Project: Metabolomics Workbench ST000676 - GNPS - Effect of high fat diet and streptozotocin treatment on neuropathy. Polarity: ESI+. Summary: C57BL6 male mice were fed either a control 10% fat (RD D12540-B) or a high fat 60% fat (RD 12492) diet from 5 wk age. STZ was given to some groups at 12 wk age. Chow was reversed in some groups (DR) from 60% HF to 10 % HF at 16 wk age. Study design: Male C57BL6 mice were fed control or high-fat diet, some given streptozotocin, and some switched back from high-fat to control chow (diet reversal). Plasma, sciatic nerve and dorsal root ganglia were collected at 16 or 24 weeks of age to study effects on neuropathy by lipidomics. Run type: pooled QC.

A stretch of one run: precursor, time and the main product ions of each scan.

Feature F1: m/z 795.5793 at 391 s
#Peak m/z	Abund
184.0735	14
579.5317	100
623.4982	7
654.5555	8
747.4719	3
747.4943	11
759.5689	3
778.5522	16
784.5845	73
785.5685	3
785.5894	3
795.5844	83

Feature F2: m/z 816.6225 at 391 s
#Peak m/z	Abund
184.0727	15
631.5689	11
675.5339	5
758.5704	100

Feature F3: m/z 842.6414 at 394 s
#Peak m/z	Abund
184.0732	11
784.5859	100
842.6345	29

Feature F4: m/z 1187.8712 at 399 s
#Peak m/z	Abund
184.0711	5
747.5110	3
759.5419	3
772.6044	4
784.5781	38
785.5858	28
806.5707	53
807.5639	23
807.6024	7
808.5907	2
832.5674	3
833.5858	2
1184.0625	5
1187.8622	100

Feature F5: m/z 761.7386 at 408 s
#Peak m/z	Abund
86.0979	4
125.0000	9
184.0731	100
184.9621	5
185.0756	42
496.3406	4
497.3420	5
759.1635	17

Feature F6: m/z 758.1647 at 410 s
#Peak m/z	Abund
184.0735	100

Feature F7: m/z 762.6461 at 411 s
#Peak m/z	Abund
125.0003	5
184.0733	100
185.0763	52
186.0779	26
760.1594	10

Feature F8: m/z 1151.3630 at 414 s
#Peak m/z	Abund
184.0710	7
184.0784	5
371.0928	3
599.4987	6
723.4878	15
723.5113	7
760.5933	96
782.5096	4
782.5745	100
783.5726	10
784.5859	4
1151.3617	85

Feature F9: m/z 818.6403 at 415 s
#Peak m/z	Abund
184.0739	38
760.5846	100

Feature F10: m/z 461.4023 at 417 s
#Peak m/z	Abund
111.1190	7
149.0932	6
165.0913	51
168.0811	4
191.1092	5
205.1235	7
401.3499	14
429.3659	100
430.3760	20
461.4001	90

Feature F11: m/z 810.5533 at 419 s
#Peak m/z	Abund
86.0978	4
125.0001	9
184.0731	100
184.9619	5
524.3705	7
526.3292	3
808.0175	19

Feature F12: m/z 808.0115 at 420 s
#Peak m/z	Abund
184.0724	80
185.0769	10
603.5297	14
603.5484	5
625.5220	57
749.4943	22
749.5172	45
749.5573	5
786.5933	66
786.6489	6
787.5979	100
788.5871	6
788.6285	13
789.6154	17

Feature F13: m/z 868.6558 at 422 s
#Peak m/z	Abund
184.0726	11
810.6005	100

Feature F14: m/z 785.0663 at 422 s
#Peak m/z	Abund
184.0729	100
185.0768	7
782.5750	4
783.5608	4

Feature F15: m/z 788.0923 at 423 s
#Peak m/z	Abund
125.0001	6
184.0732	100
185.0762	25
785.0908	4

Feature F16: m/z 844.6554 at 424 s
#Peak m/z	Abund
184.0729	11
659.5939	10
786.6005	100

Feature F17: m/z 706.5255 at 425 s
#Peak m/z	Abund
184.0733	11
385.2829	3
565.5186	100
671.5076	4
689.5097	4

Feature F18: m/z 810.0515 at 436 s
#Peak m/z	Abund
184.0730	100
626.5242	7
750.5024	3
750.5375	4
807.6533	3

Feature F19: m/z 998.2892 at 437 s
#Peak m/z	Abund
266.9969	1
281.0491	6
295.1010	1
297.0755	1
324.9882	1
341.0132	4
355.0690	14
371.1014	17
415.0467	3
415.0682	1
429.0655	1
429.0800	4
429.0939	4
429.1198	1
445.1179	7
503.1113	9
695.9522	2
725.1667	2
781.6011	2
785.5915	2
947.2071	2
947.2419	2
963.2205	2
963.2695	15
981.5225	3
998.2953	100

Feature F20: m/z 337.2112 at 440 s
#Peak m/z	Abund
59.0629	100
337.2118	46

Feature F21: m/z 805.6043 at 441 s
#Peak m/z	Abund
135.1187	2
184.0727	11
186.0726	2
338.2796	2
389.3161	5
390.3046	3
415.2979	3
580.5403	1
581.5276	10
581.5671	3
622.4886	11
643.6034	3
663.5603	3
664.5687	16
664.6013	4
746.5023	4
746.6180	2
747.6039	34
747.6336	1
747.6455	2
805.6057	100

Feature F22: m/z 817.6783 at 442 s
#Peak m/z	Abund
184.0734	18
465.3476	2
758.5186	3
759.6373	31
817.6750	100

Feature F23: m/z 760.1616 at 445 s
#Peak m/z	Abund
124.9997	3
184.0731	100

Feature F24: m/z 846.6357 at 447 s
#Peak m/z	Abund
184.0732	15
788.6177	100
846.6449	70

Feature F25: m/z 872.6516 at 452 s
#Peak m/z	Abund
184.0735	7
687.6297	41
789.6163	2
814.6309	14
872.6481	100

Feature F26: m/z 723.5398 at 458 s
#Peak m/z	Abund
495.2653	10
551.3281	15
607.3905	25
663.4540	100

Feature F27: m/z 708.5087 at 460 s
#Peak m/z	Abund
439.2054	2
495.2694	11
551.3328	15
607.3940	21
663.4532	60
708.5129	100

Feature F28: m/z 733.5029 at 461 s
#Peak m/z	Abund
71.0629	11
125.0004	1
184.0713	13
334.1601	3
340.3002	4
341.2929	2
592.5691	2
673.4546	4
733.5136	100

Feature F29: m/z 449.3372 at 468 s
#Peak m/z	Abund
59.0620	52
419.3036	7
449.3329	100

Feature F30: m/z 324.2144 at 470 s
#Peak m/z	Abund
102.1251	4
149.0219	55
205.0828	21
279.1636	58
324.2191	100

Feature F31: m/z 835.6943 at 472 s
#Peak m/z	Abund
652.6002	55
776.5927	100
832.9946	3

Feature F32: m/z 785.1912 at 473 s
#Peak m/z	Abund
184.0732	10
252.2601	4
264.2690	40
282.2730	4
586.5944	14
588.6164	7
604.6082	43
605.6106	12
622.6141	9
766.6546	100
767.6544	28

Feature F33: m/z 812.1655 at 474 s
#Peak m/z	Abund
184.0737	13
264.2698	17
265.2733	10
613.6188	10
628.5929	4
630.6169	6
631.6196	33
649.6321	6
750.5786	4
752.5861	6
788.6692	5
793.6732	100
794.6809	6
809.6584	8
810.6607	8
812.1642	6

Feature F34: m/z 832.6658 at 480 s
#Peak m/z	Abund
184.0733	2
361.2689	2
472.3525	2
612.6210	1
617.6046	1
635.6094	1
649.5107	3
691.5818	1
691.6061	1
773.5117	4
774.5861	1
774.6407	11
776.5974	1
797.6640	3
797.6932	2
815.6846	3
832.6618	100

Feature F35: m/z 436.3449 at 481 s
#Peak m/z	Abund
113.1289	4
149.0222	63
162.9388	8
167.0366	9
261.0467	27
279.1585	22
377.1217	61
391.2872	100
395.0880	13
419.3076	6

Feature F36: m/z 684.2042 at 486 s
#Peak m/z	Abund
73.0458	1
147.0660	1
207.0293	1
221.0837	5
266.9924	1
281.0522	5
341.0160	13
355.0694	7
400.9898	3
429.0957	20
684.2037	100

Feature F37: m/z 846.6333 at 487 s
#Peak m/z	Abund
184.0721	1
661.6122	14
663.5663	2
684.6402	1
787.5634	11
788.6135	11
846.6425	100

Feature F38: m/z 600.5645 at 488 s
#Peak m/z	Abund
177.1102	6
264.2666	6
299.2549	8
313.2742	19
327.2928	19
369.3753	3
383.3184	6
565.5226	100
583.5013	7
600.5648	92

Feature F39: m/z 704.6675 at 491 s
#Peak m/z	Abund
59.0628	7
184.0765	16
185.0756	8
335.2286	4
369.3499	5
370.3460	4
686.5302	3
686.5486	2
704.6682	100

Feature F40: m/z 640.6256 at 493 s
#Peak m/z	Abund
264.2676	2
282.2802	4
300.2941	2
318.2964	2
339.2881	3
340.2926	4
341.3004	3
604.5923	4
605.5424	43
622.6133	34
640.6179	100
